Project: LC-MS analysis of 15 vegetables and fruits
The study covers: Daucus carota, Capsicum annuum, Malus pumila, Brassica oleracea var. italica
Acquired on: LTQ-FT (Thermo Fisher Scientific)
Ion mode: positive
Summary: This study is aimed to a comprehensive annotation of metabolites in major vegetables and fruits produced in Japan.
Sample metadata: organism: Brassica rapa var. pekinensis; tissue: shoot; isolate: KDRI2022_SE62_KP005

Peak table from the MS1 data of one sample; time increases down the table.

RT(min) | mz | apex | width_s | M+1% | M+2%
104.72 | 643.316 | 2.2e4 | 11 | - | -
104.72 | 502.242 | 8.7e3 | 26 | - | -
104.72 | 851.654 | 5.1e3 | 19 | - | -
104.72 | 614.328 | 4.6e3 | 38 | - | -
104.75 | 695.496 | 9.5e3 | 15 | - | -
104.75 | 891.272 | 8.9e3 | 14 | - | -
104.75 | 751.766 | 7.9e3 | 17 | - | -
104.75 | 490.303 | 7.1e3 | 9 | - | -
104.79 | 856.255 | 4.9e4 | 21 | - | -
104.79 | 843.093 | 2.2e4 | 134 | - | -
104.79 | 962.243 | 1.5e4 | 35 | - | -
104.79 | 271.188 | 1.4e4 | 136 | - | -
104.79 | 998.305 | 1.3e4 | 14 | - | -
104.79 | 540.301 | 6.0e3 | 12 | - | -
104.79 | 392.269 | 5.3e3 | 12 | - | -
104.79 | 851.476 | 5.0e3 | 17 | - | -
104.84 | 371.101 | 4.1e4 | 27 | 39 | -
104.84 | 445.120 | 3.6e4 | 21 | 42 | 21
104.84 | 623.289 | 3.1e4 | 13 | - | -
104.84 | 903.281 | 2.2e4 | 24 | - | -
104.84 | 904.280 | 2.1e4 | 21 | - | -
104.84 | 937.876 | 1.1e4 | 27 | - | -
104.84 | 498.291 | 1.0e4 | 87 | - | -
104.84 | 593.162 | 9.8e3 | 20 | - | -
104.84 | 564.885 | 8.3e3 | 16 | - | -
104.84 | 470.262 | 7.7e3 | 12 | - | -
104.84 | 611.605 | 7.3e3 | 17 | - | -
104.88 | 612.644 | 2.2e4 | 109 | - | -
104.88 | 540.447 | 1.2e4 | 12 | - | -
104.88 | 852.071 | 1.0e4 | 21 | - | -
104.88 | 392.229 | 4.7e3 | 36 | - | -
104.92 | 673.218 | 2.7e4 | 105 | - | -
104.92 | 850.089 | 2.0e4 | 21 | - | -
104.92 | 747.085 | 2.0e4 | 44 | - | -
104.92 | 748.641 | 1.7e4 | 10 | - | -
104.92 | 674.481 | 1.7e4 | 22 | - | -
104.92 | 615.787 | 1.1e4 | 13 | - | -
104.92 | 524.310 | 1.0e4 | 17 | - | -
104.92 | 520.141 | 8.6e3 | 17 | - | -
104.92 | 847.055 | 8.1e3 | 18 | - | -
104.92 | 864.089 | 7.5e3 | 19 | - | -
104.92 | 355.071 | 7.3e3 | 24 | - | -
104.92 | 528.304 | 7.2e3 | 66 | - | -
104.92 | 577.127 | 6.7e3 | 27 | - | -
104.97 | 967.413 | 1.5e4 | 92 | - | -
105.05 | 610.184 | 1.5e4 | 25 | - | -
105.12 | 354.318 | 6.2e4 | 14 | - | -
105.12 | 239.081 | 4.9e3 | 23 | - | -
105.20 | 324.207 | 1.4e4 | 26 | - | -
105.28 | 396.034 | 1.4e4 | 22 | - | -
105.36 | 275.992 | 5.1e4 | 17 | - | -
105.36 | 306.003 | 1.2e4 | 17 | - | -
105.36 | 324.013 | 6.3e3 | 17 | - | -
